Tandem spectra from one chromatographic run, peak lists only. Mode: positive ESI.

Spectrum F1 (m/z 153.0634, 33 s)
strong (>30%): 153.065
medium (5-30%): 136.039 110.058 129.100 136.079
weak (<5%): 90.064 111.964 108.078 81.034 143.082 136.014 126.936

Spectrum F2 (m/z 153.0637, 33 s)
strong (>30%): 153.065
medium (5-30%): 136.039 89.058 91.061 122.022
weak (<5%): 90.063 124.072 130.015 80.967 123.937 135.029 111.041 135.049

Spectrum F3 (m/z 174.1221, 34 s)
strong (>30%): 173.077
medium (5-30%): 174.148 174.081
weak (<5%): 174.123

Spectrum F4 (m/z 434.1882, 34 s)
strong (>30%): 434.188
medium (5-30%): 201.070 375.083 168.117 260.154 198.083 221.020 390.461 414.104 319.011 256.139 329.842 273.119 361.273 170.095 333.147 163.030 240.176

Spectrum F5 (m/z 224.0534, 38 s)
strong (>30%): 162.053
medium (5-30%): 163.057 206.044
weak (<5%): 164.033 116.047 144.043 134.057 224.056

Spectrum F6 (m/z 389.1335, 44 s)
strong (>30%): 166.086 120.082
medium (5-30%): 167.090 379.139 152.006 359.061 223.062 387.177 286.018 268.090 387.234
weak (<5%): 319.993 207.048 162.053 168.088 133.100 201.124 119.067

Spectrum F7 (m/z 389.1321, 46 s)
strong (>30%): 166.086 120.079
medium (5-30%): 162.056 174.008 149.057 342.133 167.086 260.112 275.040 105.066 123.112 143.113 376.142 191.066 276.067 147.069 163.054 169.085

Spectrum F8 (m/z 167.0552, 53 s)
strong (>30%): 120.079
medium (5-30%): 121.083 167.055 103.052
weak (<5%): 149.058 84.959 107.049 131.048 150.060 125.989 93.069 148.076

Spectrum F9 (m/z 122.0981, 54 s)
strong (>30%): 122.094
medium (5-30%): 120.067 120.084 80.056

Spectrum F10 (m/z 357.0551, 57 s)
strong (>30%): 234.023 357.055 156.062
medium (5-30%): 124.037 236.029 355.242 188.066 199.087 224.079 188.019 110.067 278.169 130.066 275.075
weak (<5%): 282.934 295.132 235.038 184.025

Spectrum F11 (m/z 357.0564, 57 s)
strong (>30%): 234.023 156.063 357.057
medium (5-30%): 235.032 237.023 355.226 339.142 240.032 311.310 173.089 347.848 188.014 248.068 234.998 118.061 157.076 234.082 177.024

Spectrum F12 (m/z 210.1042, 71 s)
strong (>30%): 163.094 103.037 87.043 89.058 195.123 191.089 77.058
medium (5-30%): 107.067 164.099 103.074 88.045 192.100 133.090 78.059 151.097 210.104 191.056 193.086

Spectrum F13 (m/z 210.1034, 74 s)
strong (>30%): 163.094 103.037 195.116
medium (5-30%): 89.057 164.099 87.047 191.088 129.052 77.059 147.062 103.074 192.088 121.051 180.952 127.972 87.032 146.055
weak (<5%): 106.991

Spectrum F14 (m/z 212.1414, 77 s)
strong (>30%): 195.121
medium (5-30%): 89.058 133.085
weak (<5%): 196.122 107.066 177.107 134.090 103.067 90.063 168.108 197.107 151.095 149.980 163.095

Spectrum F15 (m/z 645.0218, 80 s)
strong (>30%): 643.237 645.029 255.072 562.016 284.987 488.085 226.995 423.137 539.035 435.684 437.138 534.115 643.179 230.868 246.111 454.240 514.151 247.129

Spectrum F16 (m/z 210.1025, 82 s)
strong (>30%): 103.038 163.095 87.043 195.118 89.057 77.060
medium (5-30%): 177.111 191.087 133.080 147.063 186.105 171.113 210.104 109.059 91.066 116.974 164.090 103.071

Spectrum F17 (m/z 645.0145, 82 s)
strong (>30%): 643.251 645.009 423.067
medium (5-30%): 457.764 484.258 465.459 487.061 189.123 392.923 258.079 265.058 486.855 330.055 242.095 635.874 643.039 405.991 172.055

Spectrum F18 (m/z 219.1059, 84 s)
strong (>30%): 217.103 219.106
medium (5-30%): 170.845 184.070 90.053 194.947
weak (<5%): 174.110 177.013 200.090 124.080 176.935 164.943 215.077

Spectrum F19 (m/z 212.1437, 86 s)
strong (>30%): 195.121
medium (5-30%): 89.059 133.085 196.121
weak (<5%): 107.066 163.078 152.109 134.094 177.111 89.109

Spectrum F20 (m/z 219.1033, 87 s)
strong (>30%): 217.102
medium (5-30%): 217.276 196.940 144.948 127.006
weak (<5%): 172.038 161.847 168.919 122.066 186.926 215.857

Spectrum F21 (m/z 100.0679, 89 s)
strong (>30%): 88.004 83.043

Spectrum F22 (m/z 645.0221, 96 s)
strong (>30%): 645.017 643.247 332.130
medium (5-30%): 531.023 643.211 331.080 229.117 424.813 225.093 304.995 331.021 459.143 521.968 346.131 641.494 152.054 447.773 325.725

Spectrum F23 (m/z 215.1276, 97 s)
strong (>30%): 215.124 191.022
medium (5-30%): 151.141 145.019 191.974 113.961 185.099 149.938 142.085

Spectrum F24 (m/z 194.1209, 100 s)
strong (>30%): 135.040 148.028 84.078 142.974 136.049 149.058 136.948 129.102 135.069 116.959 101.059 182.983 178.992

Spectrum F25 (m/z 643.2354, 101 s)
strong (>30%): 643.244 602.058
medium (5-30%): 337.070 598.651 371.068 489.238 281.149 583.221 547.196 180.907 81.032 330.108 548.096 408.995 545.071 288.917 451.076 318.121

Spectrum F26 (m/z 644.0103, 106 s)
strong (>30%): 644.013
medium (5-30%): 607.057 178.110 138.056 351.960 245.051 393.149 271.097 136.061 252.034 539.161 567.076 259.118 387.041 635.615 142.936 406.020 554.569

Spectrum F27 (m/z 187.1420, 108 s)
strong (>30%): 187.144 128.105 145.133
medium (5-30%): 142.027 181.947 145.926
weak (<5%): 143.072 86.094 144.045 146.130 146.053 155.057 114.087 163.016 128.949 129.098 136.952 104.067

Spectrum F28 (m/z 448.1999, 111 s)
strong (>30%): 448.203
medium (5-30%): 403.201 330.163 330.100 126.090 430.208 153.088 253.082 120.040 127.089 183.087 217.086 175.071 428.222 179.999 446.079 251.923 252.894

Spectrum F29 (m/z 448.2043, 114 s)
strong (>30%): 448.206
medium (5-30%): 215.085 446.121 147.117 214.090 198.133 225.057 136.061 390.397 252.082 215.135 188.069 209.129 231.119 226.128 439.143 382.993 442.223

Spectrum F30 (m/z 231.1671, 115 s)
strong (>30%): 231.168 86.095 132.102
medium (5-30%): 217.143 210.952 186.029 181.182 166.982 190.939 87.090 125.089 215.120 130.998 214.083 203.020 138.099 217.108 155.069

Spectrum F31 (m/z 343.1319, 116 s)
strong (>30%): 327.121
medium (5-30%): 302.119 195.122 284.112 151.058 223.008 259.122 166.047 130.067 166.076 298.079 111.982 179.116 189.120 328.119 196.075 221.100 223.145

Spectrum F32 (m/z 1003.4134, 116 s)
strong (>30%): 143.068 221.100 203.089 603.246 383.154
medium (5-30%): 441.194 204.092 222.101 361.058 815.107 281.156 203.059 563.229 406.370 261.131 343.141 405.153 991.193

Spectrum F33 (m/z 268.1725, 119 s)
strong (>30%): 250.142 137.058 268.173
medium (5-30%): 251.142 179.070 138.060 122.038 177.112 151.073 167.115
weak (<5%): 249.124 251.091 74.889 206.154 117.079 152.069 89.108 121.077

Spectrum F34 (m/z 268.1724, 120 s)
strong (>30%): 250.142 137.059 268.172
medium (5-30%): 179.069 251.143 138.062 122.035
weak (<5%): 89.106 151.074 252.145 211.143 166.088 235.117 114.089

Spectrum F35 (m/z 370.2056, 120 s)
strong (>30%): 370.209
medium (5-30%): 323.088 132.062 174.091 177.120 347.996 120.085 152.068 175.106 161.100 207.029 326.179 250.102 333.759 337.118 227.119 110.069 154.052

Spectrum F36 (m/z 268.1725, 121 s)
strong (>30%): 250.143 137.058 268.173
medium (5-30%): 179.069 251.145 253.127 138.062
weak (<5%): 89.106 207.123 103.038 122.036 252.150 114.093 151.073 133.089

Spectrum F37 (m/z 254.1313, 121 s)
strong (>30%): 239.148 89.059 133.084
medium (5-30%): 103.037 207.121 177.110 121.084 147.065 131.069 254.133 151.092 195.124
weak (<5%): 87.043 208.125 119.071 235.114 107.068 236.169

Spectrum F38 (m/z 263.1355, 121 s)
strong (>30%): 261.130 263.134
weak (<5%): 100.076 245.128 165.053 200.098 109.031 127.066 157.099 258.945 261.283 143.088

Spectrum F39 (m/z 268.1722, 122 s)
strong (>30%): 250.142 137.059 268.172
medium (5-30%): 253.127 251.145 179.068 138.060 103.038 235.116
weak (<5%): 207.121 122.034 133.083 89.106 252.151 151.072 89.060 121.082 147.062

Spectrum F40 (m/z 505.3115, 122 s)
strong (>30%): 267.168
medium (5-30%): 250.143 268.173 137.058 179.070
weak (<5%): 251.144 269.169 177.020 243.134 198.076

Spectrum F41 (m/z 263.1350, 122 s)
strong (>30%): 261.129 263.135
weak (<5%): 227.102

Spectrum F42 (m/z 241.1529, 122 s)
strong (>30%): 89.059 133.084 134.087 90.061 178.113
medium (5-30%): 239.148 177.110 135.087 151.095 91.062 222.137
weak (<5%): 153.105 152.093 159.092 196.116 99.052 218.770 223.105

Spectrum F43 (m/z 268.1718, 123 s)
strong (>30%): 250.142 137.058 253.127 268.172
medium (5-30%): 179.069 207.120 251.146 103.037 138.061 133.084 235.119
weak (<5%): 89.058 147.065 131.069 89.105 122.035 121.085 103.075

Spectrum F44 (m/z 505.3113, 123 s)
strong (>30%): 267.169
medium (5-30%): 268.172 250.143 137.059
weak (<5%): 251.148 269.174 179.069

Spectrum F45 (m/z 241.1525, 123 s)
strong (>30%): 89.058 134.088 133.084 90.062
medium (5-30%): 241.153 178.113 239.147 152.097 177.112 91.063 151.095 222.136 196.122 135.094
weak (<5%): 134.064 148.055 107.071 179.119

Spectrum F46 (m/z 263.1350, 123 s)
strong (>30%): 261.129
medium (5-30%): 263.135

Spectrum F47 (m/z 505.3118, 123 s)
strong (>30%): 267.169
medium (5-30%): 268.172 250.142 137.059
weak (<5%): 179.067 251.145 269.171

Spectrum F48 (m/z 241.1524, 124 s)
strong (>30%): 89.058 133.085 134.089 90.063
medium (5-30%): 239.147 196.126 151.094 241.153 152.102 178.111 177.111 107.069 135.092 195.123
weak (<5%): 134.045 196.095 91.060 169.096

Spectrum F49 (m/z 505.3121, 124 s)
strong (>30%): 267.169
medium (5-30%): 250.142 268.173
weak (<5%): 137.059 251.145 269.176 179.070

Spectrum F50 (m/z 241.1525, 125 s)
strong (>30%): 89.059 134.089 133.085 90.062
medium (5-30%): 178.113 239.147 241.154 177.109 196.122 152.100
weak (<5%): 197.127 151.101 225.124 222.142 195.125 219.002 179.115 135.091

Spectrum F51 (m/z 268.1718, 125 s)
strong (>30%): 137.059 250.142 253.126 268.171
medium (5-30%): 103.037 207.121 251.145 179.069 133.084 235.116
weak (<5%): 122.035 89.105 138.060 89.058 131.066 147.063 103.073 87.045

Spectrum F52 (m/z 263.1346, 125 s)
strong (>30%): 261.129
medium (5-30%): 263.136
weak (<5%): 261.087 258.030 137.058 177.057 196.058 141.057

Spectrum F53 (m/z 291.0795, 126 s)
strong (>30%): 289.087 291.082
medium (5-30%): 231.086 232.083 177.040 149.981 247.092 239.964
weak (<5%): 167.037 185.106 140.044 205.017 273.162 131.033 181.100 182.068 145.008 249.033

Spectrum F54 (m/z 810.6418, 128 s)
strong (>30%): 188.091 170.079 608.227 138.054 421.145
medium (5-30%): 609.224 749.304 169.070 405.164 261.081 126.050 195.047 168.067 407.152 128.070 587.216 649.192 695.090

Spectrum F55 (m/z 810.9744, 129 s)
strong (>30%): 188.091 170.080 608.232 138.053 168.064
medium (5-30%): 421.146 218.065 405.150 204.084 189.095 810.977 609.239 423.160 128.069 126.052 200.056 146.081 236.074

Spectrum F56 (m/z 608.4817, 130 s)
strong (>30%): 188.091 170.080 138.055 421.145
medium (5-30%): 146.079 128.068 126.053 171.081 168.060 204.085 189.097 357.159 139.056 218.063 406.153 157.083 405.145 416.262

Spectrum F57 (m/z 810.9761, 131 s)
strong (>30%): 188.090 608.229 170.080
medium (5-30%): 138.053 218.064 168.064 421.145 189.093 128.069 609.227 405.146 204.085 146.079 171.082 126.055 423.164 236.072 200.055

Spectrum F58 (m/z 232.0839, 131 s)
strong (>30%): 207.079 136.056 172.054 191.037 226.035 211.079 115.057 215.160 200.073 132.103 139.110 85.056 110.072 117.053 189.043 100.064 82.050 214.088

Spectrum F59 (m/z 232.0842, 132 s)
strong (>30%): 195.082 197.772 108.048 188.071 201.161 119.049 113.037 107.083 209.079 136.052 213.141 129.067 139.051 160.107 200.061 118.046 135.077 147.109

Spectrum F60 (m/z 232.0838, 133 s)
strong (>30%): 209.078 148.062 110.071 195.083 117.068 171.103 136.052 129.096 134.062 195.050 137.959 132.057 211.083 215.085 132.083 154.119 198.086 196.048

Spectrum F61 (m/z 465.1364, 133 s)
strong (>30%): 465.138
medium (5-30%): 462.216 463.253 283.181 263.144 344.211 217.109 284.182 200.136 277.131 329.083 431.269 177.075 306.086 378.087 248.065 284.146 327.119

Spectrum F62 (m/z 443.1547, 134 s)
strong (>30%): 443.153 349.182
medium (5-30%): 363.171 217.125 379.192 441.167 305.156 201.123 215.045 214.063 97.027 162.100 173.092 259.058 229.079 365.158 279.142 236.061

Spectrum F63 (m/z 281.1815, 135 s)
strong (>30%): 89.058 133.087
medium (5-30%): 137.058 86.060 147.089 177.114 250.160 148.090 239.150 110.066 279.152 101.056 138.057 218.026 162.100 191.069 222.997 120.078

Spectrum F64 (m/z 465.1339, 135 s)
strong (>30%): 465.138
medium (5-30%): 163.104 462.229 342.004 383.256 161.132 267.132 179.070 233.146 281.964 462.267 262.140 363.056 381.104 149.093 238.036
weak (<5%): 201.065 362.125

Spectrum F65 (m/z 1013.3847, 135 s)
strong (>30%): 188.092 170.082 608.231
medium (5-30%): 421.144 138.052 168.067 186.074 189.097 204.086 128.071 171.083 126.049 218.061 911.828 406.153 427.149 480.182 727.244

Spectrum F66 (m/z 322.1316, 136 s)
strong (>30%): 320.138 322.132
medium (5-30%): 262.131
weak (<5%): 207.050 303.124 164.072 261.133 314.122 269.136 249.103 83.069 164.016 113.093 122.066 132.100 116.067 200.076 217.080

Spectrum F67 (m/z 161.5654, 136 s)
strong (>30%): 139.052 126.043
medium (5-30%): 145.013 104.029 148.057 100.991 122.043 152.065 137.001 105.030 100.028 139.978 138.031 138.065 119.003 124.991 140.046 142.994

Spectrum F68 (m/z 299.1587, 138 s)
strong (>30%): 283.174
medium (5-30%): 89.059 133.084 177.111 284.177 103.037
weak (<5%): 195.122 239.147 87.043 131.069 221.137 134.088 175.094 297.152 178.115

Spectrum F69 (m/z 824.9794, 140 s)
strong (>30%): 188.090 170.079
medium (5-30%): 138.054 608.229 168.065 126.054 218.064 128.068 146.081 650.249 150.055 405.155 421.134 200.051 186.076
weak (<5%): 424.161 236.074 210.075

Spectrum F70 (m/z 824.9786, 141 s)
strong (>30%): 188.091 170.081
medium (5-30%): 608.233 138.054 421.149 128.069 168.068 218.067 126.055 150.055 650.248 405.149 609.224 110.058 189.096 200.055 629.241 204.087

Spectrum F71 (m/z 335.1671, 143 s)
strong (>30%): 335.166
medium (5-30%): 234.120 333.116 333.178
weak (<5%): 155.109 86.034 130.064 227.202 252.123 217.062 120.078 216.114 252.152 274.132 316.131 326.650 220.104 236.149

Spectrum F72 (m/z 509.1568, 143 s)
strong (>30%): 509.163
medium (5-30%): 327.201 225.009 323.083 507.212 324.186 327.127 287.142
weak (<5%): 157.105 183.111 456.081 124.007 265.142 303.087 475.059 133.084 256.099 290.102

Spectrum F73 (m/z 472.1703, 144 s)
strong (>30%): 393.210
medium (5-30%): 472.172 394.212 426.173 315.135 389.250
weak (<5%): 444.173 133.085 470.204 427.153 130.086 240.097 285.010 408.068 204.090 379.750 116.070 230.161

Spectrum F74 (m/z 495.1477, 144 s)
strong (>30%): 495.149
medium (5-30%): 375.203 415.192
weak (<5%): 493.288 479.225 492.281 129.087 492.751 285.713 157.088 305.121 492.235 155.083 197.064 437.203 394.030 492.169 281.133

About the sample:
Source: Homo sapiens
Mass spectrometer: maXis
Study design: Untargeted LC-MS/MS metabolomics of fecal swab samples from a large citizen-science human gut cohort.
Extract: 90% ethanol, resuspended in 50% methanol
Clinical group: healthy
Material: feces
Data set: AmericanGut3K dataset
Tags: Fecal
